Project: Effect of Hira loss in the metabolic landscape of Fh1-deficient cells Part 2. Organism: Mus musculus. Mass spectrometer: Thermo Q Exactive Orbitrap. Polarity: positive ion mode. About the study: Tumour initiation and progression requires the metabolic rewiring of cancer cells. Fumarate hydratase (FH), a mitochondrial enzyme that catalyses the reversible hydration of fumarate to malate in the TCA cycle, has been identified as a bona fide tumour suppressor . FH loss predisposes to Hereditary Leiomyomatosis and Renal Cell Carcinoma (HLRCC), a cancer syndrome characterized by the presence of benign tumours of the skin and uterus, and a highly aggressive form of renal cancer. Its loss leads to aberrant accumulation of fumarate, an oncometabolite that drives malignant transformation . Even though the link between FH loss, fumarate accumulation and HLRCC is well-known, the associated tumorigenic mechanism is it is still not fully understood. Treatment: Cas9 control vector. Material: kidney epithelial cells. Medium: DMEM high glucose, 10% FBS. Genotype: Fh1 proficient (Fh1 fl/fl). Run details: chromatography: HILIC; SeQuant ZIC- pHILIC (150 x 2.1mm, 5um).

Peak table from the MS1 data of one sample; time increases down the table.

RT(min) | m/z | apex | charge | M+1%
17.66 | 266.897 | 2.8e5 | - | -
17.66 | 204.922 | 2.0e5 | - | -
17.66 | 292.908 | 1.6e5 | - | -
17.66 | 180.964 | 1.5e5 | - | -
17.66 | 202.922 | 1.3e5 | - | -
17.66 | 226.937 | 1.2e5 | - | -
17.68 | 332.868 | 1.1e5 | - | -
17.70 | 203.223 | 3.1e5 | - | -
17.70 | 72.081 | 2.8e5 | - | -
17.70 | 89.107 | 2.6e5 | - | -
17.70 | 261.121 | 1.9e5 | - | -
17.74 | 405.199 | 1.8e5 | - | -
17.74 | 201.110 | 1.1e5 | - | -
17.74 | 316.188 | 1.1e5 | - | -
17.76 | 215.125 | 5.7e5 | - | -
17.76 | 157.083 | 3.5e5 | - | -
17.76 | 296.051 | 2.2e5 | - | -
17.76 | 257.136 | 1.6e5 | - | -
17.76 | 173.078 | 1.3e5 | - | -
17.78 | 256.059 | 2.7e5 | - | -
17.80 | 352.984 | 2.1e5 | - | -
17.80 | 213.110 | 1.6e5 | - | -
17.80 | 243.120 | 1.6e5 | - | -
17.83 | 273.167 | 3.9e5 | - | -
17.83 | 266.897 | 1.9e5 | - | -
17.85 | 234.905 | 8.0e5 | - | -
17.85 | 166.975 | 5.0e5 | - | -
17.85 | 253.059 | 2.3e5 | - | -
17.85 | 213.939 | 2.1e5 | - | -
17.85 | 234.937 | 2.1e5 | - | -
17.87 | 128.993 | 1.1e6 | - | -
17.87 | 274.894 | 5.7e5 | - | -
17.87 | 350.987 | 5.7e5 | - | -
17.87 | 348.990 | 5.4e5 | - | -
17.87 | 645.810 | 3.4e5 | - | -
17.87 | 885.295 | 3.3e5 | - | -
17.87 | 252.025 | 3.2e5 | - | -
17.87 | 519.838 | 2.7e5 | - | -
17.87 | 583.811 | 2.6e5 | - | -
17.87 | 728.322 | 2.5e5 | 2 | 49
17.87 | 84.963 | 2.3e5 | - | -
17.87 | 488.842 | 2.0e5 | - | -
17.87 | 235.016 | 1.8e5 | - | -
17.87 | 230.144 | 1.7e5 | - | -
17.87 | 292.876 | 1.6e5 | - | -
17.87 | 275.035 | 1.1e5 | - | -
17.89 | 685.829 | 1.2e6 | 1 | 9
17.89 | 674.838 | 1.2e6 | - | -
17.89 | 665.820 | 8.6e5 | - | -
17.89 | 780.802 | 8.5e5 | - | -
17.89 | 833.785 | 8.4e5 | - | -
17.89 | 764.739 | 7.6e5 | - | -
17.89 | 581.838 | 7.1e5 | - | -
17.89 | 864.785 | 6.8e5 | - | -
17.89 | 698.765 | 6.2e5 | - | -
17.89 | 749.802 | 5.9e5 | - | -
17.89 | 791.793 | 5.3e5 | - | -
17.89 | 550.838 | 4.6e5 | - | -
17.89 | 168.953 | 4.6e5 | - | -
17.89 | 813.777 | 4.4e5 | - | -
17.89 | 603.820 | 4.3e5 | - | -
17.89 | 105.042 | 4.0e5 | - | -
17.89 | 656.802 | 3.8e5 | - | -
17.89 | 770.313 | 3.7e5 | - | -
17.89 | 747.829 | 3.4e5 | - | -
17.89 | 625.801 | 3.2e5 | - | -
17.89 | 667.792 | 3.0e5 | - | -
17.89 | 316.921 | 2.9e5 | - | -
17.89 | 302.905 | 2.9e5 | - | -
17.89 | 848.720 | 2.6e5 | - | -
17.89 | 248.931 | 2.6e5 | - | -
17.89 | 843.304 | 2.3e5 | - | -
17.89 | 84.963 | 1.2e5 | - | -
17.89 | 168.968 | 1.2e5 | - | -
17.91 | 811.802 | 1.2e6 | 1 | 20
17.91 | 853.794 | 1.1e6 | 1 | 23
17.91 | 804.758 | 1.1e6 | - | -
17.91 | 643.838 | 1.1e6 | - | -
17.91 | 862.813 | 9.2e5 | - | -
17.91 | 612.838 | 8.8e5 | - | -
17.91 | 826.739 | 8.5e5 | - | -
17.91 | 601.847 | 7.5e5 | - | -
17.91 | 398.885 | 6.8e5 | - | -
17.91 | 157.084 | 6.7e5 | - | -
17.91 | 209.973 | 6.3e5 | - | -
17.91 | 705.838 | 5.5e5 | - | -
17.91 | 663.848 | 4.9e5 | - | -
17.91 | 687.802 | 4.0e5 | - | -
17.91 | 801.312 | 3.9e5 | - | -
17.91 | 875.775 | 3.7e5 | - | -
17.91 | 621.856 | 3.5e5 | - | -
17.91 | 854.296 | 3.3e5 | 2 | 78
17.91 | 171.099 | 2.7e5 | - | -
17.91 | 250.949 | 2.7e5 | - | -
17.91 | 559.856 | 2.6e5 | - | -
17.91 | 824.764 | 2.5e5 | - | -
17.91 | 686.331 | 2.4e5 | 2 | 44
17.91 | 655.331 | 2.4e5 | - | -
17.91 | 142.967 | 2.3e5 | - | -
17.91 | 70.316 | 1.3e5 | - | -
17.91 | 823.295 | 1.2e5 | - | -
17.91 | 422.885 | 1.1e5 | - | -
17.91 | 815.747 | 1.1e5 | - | -
17.91 | 602.347 | 1.1e5 | - | -
17.91 | 751.773 | 1.1e5 | - | -
17.93 | 758.820 | 1.2e6 | 1 | 17
17.93 | 309.203 | 1.1e6 | 1 | 19
17.93 | 895.786 | 9.9e5 | - | -
17.93 | 696.820 | 9.2e5 | - | -
17.93 | 842.803 | 9.1e5 | - | -
17.93 | 742.757 | 8.2e5 | - | -
17.93 | 844.775 | 8.1e5 | - | -
17.93 | 718.801 | 5.2e5 | - | -
17.93 | 623.828 | 5.2e5 | - | -
17.93 | 634.820 | 4.5e5 | - | -
17.93 | 802.783 | 4.4e5 | - | -
17.93 | 102.974 | 3.9e5 | - | -
17.93 | 561.829 | 3.8e5 | - | -
17.93 | 812.304 | 3.3e5 | 2 | 70
17.93 | 644.340 | 3.2e5 | - | -
17.93 | 539.847 | 3.2e5 | - | -
17.93 | 729.793 | 3.2e5 | - | -
17.93 | 625.789 | 2.8e5 | - | -
17.93 | 317.916 | 2.6e5 | - | -
17.93 | 831.812 | 2.5e5 | - | -
17.93 | 759.321 | 2.4e5 | 2 | 84
17.93 | 855.765 | 2.3e5 | - | -
17.93 | 865.286 | 2.3e5 | - | -
17.93 | 886.765 | 2.0e5 | - | -
17.93 | 292.921 | 1.3e5 | - | -
17.93 | 199.094 | 1.2e5 | - | -
17.93 | 889.745 | 1.1e5 | - | -
17.95 | 769.811 | 1.3e6 | - | -
17.95 | 169.980 | 9.6e5 | - | -
17.95 | 185.115 | 5.3e5 | - | -
17.95 | 707.812 | 5.3e5 | - | -
17.95 | 541.819 | 4.0e5 | - | -
17.95 | 789.820 | 3.9e5 | - | -
17.95 | 605.793 | 3.2e5 | - | -
17.95 | 590.856 | 3.2e5 | - | -
17.95 | 234.879 | 3.1e5 | - | -
17.95 | 186.957 | 2.7e5 | - | -
17.95 | 104.008 | 2.6e5 | - | -
17.95 | 739.313 | 2.2e5 | - | -
17.95 | 740.783 | 2.0e5 | - | -
17.95 | 227.125 | 2.0e5 | - | -
17.95 | 234.821 | 1.9e5 | - | -
17.95 | 709.783 | 1.7e5 | - | -
17.97 | 106.972 | 1.0e6 | - | -
17.97 | 487.842 | 3.6e5 | - | -
17.97 | 771.784 | 2.9e5 | - | -
17.97 | 128.977 | 2.6e5 | - | -
17.97 | 234.959 | 2.4e5 | - | -
17.97 | 659.778 | 2.3e5 | - | -
17.97 | 254.933 | 2.1e5 | - | -
17.97 | 699.796 | 1.8e5 | - | -
17.99 | 128.964 | 4.6e5 | - | -
17.99 | 528.855 | 1.9e5 | - | -
18.03 | 229.141 | 1.2e6 | - | -
18.03 | 136.076 | 8.7e5 | - | -
18.03 | 128.914 | 8.2e5 | - | -
18.03 | 128.972 | 2.7e5 | - | -
18.03 | 84.911 | 2.1e5 | - | -
18.03 | 129.073 | 1.1e5 | - | -
18.06 | 128.994 | 5.5e5 | - | -
18.06 | 142.948 | 2.3e5 | - | -
18.06 | 226.936 | 1.3e5 | - | -
18.06 | 213.110 | 1.3e5 | - | -
18.08 | 462.820 | 8.5e5 | - | -
18.08 | 440.838 | 8.0e5 | - | -
18.08 | 502.838 | 7.0e5 | - | -
18.08 | 98.984 | 5.3e5 | - | -
18.08 | 586.820 | 5.1e5 | - | -
18.08 | 648.821 | 5.0e5 | - | -
18.08 | 732.803 | 4.7e5 | - | -
18.08 | 670.803 | 4.5e5 | - | -
18.08 | 524.821 | 3.9e5 | - | -
18.08 | 502.812 | 3.9e5 | - | -
18.08 | 568.784 | 3.8e5 | - | -
18.08 | 228.007 | 3.4e5 | - | -
18.08 | 546.802 | 2.8e5 | - | -
18.08 | 710.822 | 2.8e5 | - | -
18.08 | 816.786 | 2.7e5 | - | -
18.08 | 630.784 | 2.6e5 | - | -
18.08 | 692.784 | 2.5e5 | - | -
18.08 | 608.803 | 2.5e5 | - | -
18.08 | 626.839 | 2.4e5 | - | -
18.08 | 436.841 | 2.3e5 | - | -
18.08 | 374.866 | 1.7e5 | - | -
18.10 | 268.902 | 1.1e6 | - | -
18.10 | 480.857 | 9.3e5 | - | -
18.10 | 396.874 | 8.5e5 | - | -
18.10 | 542.857 | 6.9e5 | - | -
18.10 | 564.839 | 6.0e5 | - | -
18.10 | 292.882 | 3.2e5 | - | -
18.10 | 330.876 | 2.8e5 | - | -
18.10 | 358.853 | 1.8e5 | - | -
18.10 | 374.892 | 1.6e5 | - | -
18.10 | 458.874 | 1.4e5 | - | -
18.10 | 140.971 | 1.4e5 | - | -
18.10 | 173.078 | 1.0e5 | - | -
18.12 | 224.912 | 8.7e5 | - | -
18.12 | 228.910 | 6.5e5 | - | -
18.12 | 434.830 | 5.9e5 | - | -
18.12 | 412.822 | 5.8e5 | - | -
18.12 | 478.794 | 3.7e5 | - | -
18.12 | 456.812 | 3.4e5 | - | -
18.12 | 580.813 | 3.4e5 | - | -
18.12 | 518.812 | 3.2e5 | - | -
18.12 | 664.795 | 2.6e5 | - | -
18.12 | 602.795 | 2.2e5 | - | -
18.12 | 540.794 | 1.7e5 | - | -
18.12 | 686.777 | 1.7e5 | - | -
18.12 | 374.827 | 1.4e5 | - | -
18.12 | 642.812 | 1.1e5 | - | -
18.14 | 328.866 | 1.1e6 | - | -
18.14 | 372.830 | 1.1e6 | - | -
18.14 | 412.848 | 6.3e5 | - | -
18.14 | 284.876 | 5.2e5 | - | -
18.14 | 558.831 | 4.5e5 | - | -
18.14 | 496.830 | 4.4e5 | - | -
18.14 | 428.797 | 4.3e5 | - | -
18.14 | 512.804 | 4.2e5 | - | -
18.14 | 308.856 | 3.9e5 | - | -
18.14 | 494.767 | 2.6e5 | - | -
18.14 | 534.786 | 2.5e5 | - | -
18.14 | 680.769 | 2.5e5 | - | -
18.14 | 352.845 | 2.2e5 | - | -
18.14 | 240.886 | 2.1e5 | - | -
18.14 | 330.864 | 1.7e5 | - | -
18.14 | 180.904 | 1.4e5 | - | -
18.14 | 474.848 | 1.2e5 | - | -
18.14 | 390.866 | 1.2e5 | - | -
18.16 | 366.822 | 1.2e6 | - | -
18.16 | 388.803 | 7.1e5 | - | -
18.16 | 428.822 | 6.2e5 | - | -
18.16 | 574.805 | 4.3e5 | - | -
18.16 | 450.804 | 3.9e5 | - | -
18.16 | 596.787 | 2.9e5 | - | -
18.16 | 160.894 | 2.6e5 | - | -
18.16 | 612.761 | 2.4e5 | - | -
18.16 | 472.786 | 2.3e5 | - | -
18.16 | 510.742 | 2.1e5 | - | -
18.16 | 550.760 | 2.1e5 | - | -
18.16 | 696.743 | 1.9e5 | - | -
18.16 | 634.742 | 1.8e5 | - | -
18.16 | 390.801 | 1.5e5 | - | -
18.16 | 490.822 | 1.3e5 | - | -
18.16 | 122.946 | 1.3e5 | - | -
18.16 | 614.758 | 1.1e5 | - | -
18.16 | 452.802 | 1.0e5 | - | -
18.18 | 344.840 | 9.6e5 | - | -
18.18 | 244.884 | 6.0e5 | - | -
18.18 | 404.777 | 3.8e5 | - | -
18.18 | 528.778 | 3.6e5 | - | -
18.18 | 324.830 | 3.2e5 | - | -
18.18 | 80.954 | 3.2e5 | - | -
18.18 | 590.779 | 3.1e5 | - | -
18.18 | 466.778 | 2.8e5 | - | -
18.18 | 384.793 | 2.4e5 | - | -
18.18 | 444.770 | 2.1e5 | - | -
18.18 | 368.820 | 2.0e5 | - | -
18.18 | 488.760 | 2.0e5 | - | -
18.18 | 300.850 | 1.9e5 | - | -
18.18 | 346.838 | 1.8e5 | - | -
18.18 | 566.734 | 1.8e5 | - | -
18.18 | 446.794 | 1.8e5 | - | -
18.18 | 306.883 | 1.6e5 | - | -
18.18 | 712.716 | 1.6e5 | - | -
18.18 | 650.716 | 1.4e5 | - | -
18.18 | 526.715 | 1.4e5 | - | -
18.18 | 406.202 | 1.3e5 | - | -
18.18 | 430.820 | 1.3e5 | - | -
18.18 | 592.777 | 1.2e5 | - | -
18.18 | 530.777 | 1.1e5 | - | -
18.18 | 750.672 | 1.0e5 | - | -
18.18 | 406.775 | 1.0e5 | - | -
18.20 | 260.857 | 1.1e6 | - | -
18.20 | 338.806 | 9.6e5 | - | -
18.20 | 218.866 | 9.6e5 | - | -
18.20 | 382.796 | 8.6e5 | - | -
18.20 | 129.139 | 7.8e5 | - | -
18.20 | 98.984 | 7.8e5 | - | -
18.20 | 444.796 | 5.6e5 | - | -
18.20 | 398.770 | 4.9e5 | - | -
18.20 | 354.780 | 4.5e5 | - | -
18.20 | 138.919 | 3.4e5 | - | -
18.20 | 340.804 | 3.4e5 | - | -
18.20 | 544.752 | 3.1e5 | - | -
18.20 | 245.115 | 3.1e5 | - | -
18.20 | 606.753 | 3.0e5 | - | -
18.20 | 628.734 | 3.0e5 | - | -
18.20 | 262.856 | 2.8e5 | - | -
18.20 | 322.858 | 2.4e5 | - | -
18.20 | 420.751 | 2.4e5 | - | -
18.20 | 482.752 | 2.2e5 | - | -
18.20 | 164.897 | 2.1e5 | - | -
18.20 | 329.012 | 1.9e5 | - | -
18.20 | 504.734 | 1.3e5 | - | -
18.20 | 196.878 | 1.2e5 | - | -
18.20 | 422.814 | 1.2e5 | - | -
18.20 | 608.750 | 1.1e5 | - | -
18.20 | 460.744 | 1.1e5 | - | -
18.22 | 96.928 | 1.3e6 | - | -
18.22 | 232.842 | 9.8e5 | - | -
18.22 | 300.811 | 8.5e5 | - | -
18.22 | 276.831 | 7.3e5 | - | -
18.22 | 360.814 | 7.2e5 | - | -
18.22 | 325.177 | 5.4e5 | 1 | 19
18.22 | 364.964 | 4.8e5 | - | -
18.22 | 460.770 | 3.9e5 | - | -
18.22 | 376.788 | 3.4e5 | - | -
18.22 | 180.871 | 3.4e5 | - | -
18.22 | 234.840 | 2.7e5 | - | -
18.22 | 644.708 | 2.4e5 | - | -
18.22 | 316.785 | 2.2e5 | - | -
18.22 | 362.812 | 2.1e5 | - | -
18.22 | 622.726 | 2.0e5 | - | -
18.22 | 462.768 | 1.8e5 | - | -
18.22 | 506.796 | 1.7e5 | - | -
18.22 | 400.767 | 1.5e5 | - | -
18.22 | 728.690 | 1.4e5 | - | -
18.22 | 378.786 | 1.4e5 | - | -
18.22 | 356.778 | 1.4e5 | - | -
18.22 | 522.771 | 1.3e5 | - | -
18.22 | 498.726 | 1.0e5 | - | -
18.24 | 314.787 | 6.9e5 | - | -
18.24 | 366.961 | 5.5e5 | 1 | 11
18.24 | 278.829 | 2.1e5 | - | -
18.24 | 231.099 | 1.6e5 | - | -
18.24 | 338.832 | 1.6e5 | - | -
18.24 | 560.726 | 1.4e5 | - | -
18.24 | 476.744 | 1.2e5 | - | -
18.24 | 414.744 | 1.2e5 | - | -
18.24 | 744.664 | 1.1e5 | - | -
18.26 | 198.923 | 3.1e5 | - | -
18.29 | 243.981 | 6.0e5 | - | -
18.31 | 332.162 | 1.3e5 | - | -
18.33 | 277.095 | 3.8e5 | 1 | 13
18.33 | 232.040 | 3.7e5 | - | -
18.33 | 288.007 | 1.2e5 | - | -
18.35 | 421.173 | 2.1e5 | - | -
18.39 | 441.188 | 2.0e5 | - | -
18.43 | 212.118 | 1.1e5 | - | -
18.50 | 372.830 | 1.6e5 | - | -
18.50 | 258.852 | 1.0e5 | - | -
18.54 | 290.884 | 3.8e5 | - | -
18.54 | 412.822 | 1.1e5 | - | -
18.58 | 250.892 | 6.7e5 | - | -
18.58 | 334.874 | 2.1e5 | - | -
18.58 | 356.856 | 1.7e5 | - | -
18.60 | 112.112 | 2.3e5 | - | -
18.60 | 418.856 | 1.1e5 | - | -
18.65 | 144.982 | 3.9e5 | - | -
18.65 | 202.886 | 1.3e5 | - | -
18.67 | 312.892 | 1.2e5 | - | -
18.69 | 136.076 | 9.8e5 | - | -
18.69 | 242.878 | 1.8e5 | - | -
18.71 | 88.076 | 5.9e5 | - | -
18.73 | 168.946 | 1.1e6 | - | -
18.73 | 234.918 | 1.0e6 | - | -
18.73 | 274.910 | 5.7e5 | - | -
18.73 | 318.900 | 2.7e5 | - | -
18.73 | 296.918 | 2.2e5 | - | -
18.73 | 340.882 | 1.9e5 | - | -
18.73 | 252.928 | 1.4e5 | - | -
18.73 | 396.848 | 1.3e5 | - | -
18.73 | 402.882 | 1.2e5 | - | -
18.73 | 380.874 | 1.2e5 | - | -
18.82 | 180.904 | 1.8e5 | - | -
18.82 | 212.081 | 1.3e5 | - | -
18.84 | 141.113 | 1.5e5 | - | -
18.84 | 111.067 | 1.3e5 | - | -
18.84 | 204.922 | 1.1e5 | - | -
18.95 | 89.107 | 6.0e5 | - | -
18.95 | 88.076 | 6.0e5 | - | -
18.95 | 72.081 | 5.5e5 | - | -
18.95 | 266.897 | 1.1e5 | - | -
18.99 | 184.073 | 3.4e5 | - | -
19.01 | 186.912 | 2.2e5 | - | -
19.01 | 226.904 | 2.1e5 | - | -
19.01 | 484.895 | 1.3e5 | - | -
19.01 | 226.937 | 1.3e5 | - | -
19.04 | 186.944 | 1.7e5 | - | -
19.06 | 98.984 | 8.5e5 | - | -
19.08 | 164.930 | 5.1e5 | - | -
19.12 | 88.076 | 6.0e5 | - | -
19.21 | 180.964 | 1.9e5 | - | -
19.21 | 202.922 | 1.4e5 | - | -
19.29 | 114.091 | 1.0e6 | - | -
19.33 | 111.117 | 8.6e5 | - | -
19.33 | 212.125 | 1.5e5 | - | -
19.35 | 88.076 | 5.9e5 | - | -
19.35 | 212.081 | 1.5e5 | - | -
19.35 | 212.118 | 1.3e5 | - | -
19.35 | 275.103 | 1.2e5 | - | -
19.38 | 212.067 | 1.4e5 | - | -
19.53 | 300.195 | 1.8e5 | - | -
19.55 | 114.091 | 9.6e5 | - | -
19.57 | 262.907 | 1.1e5 | - | -
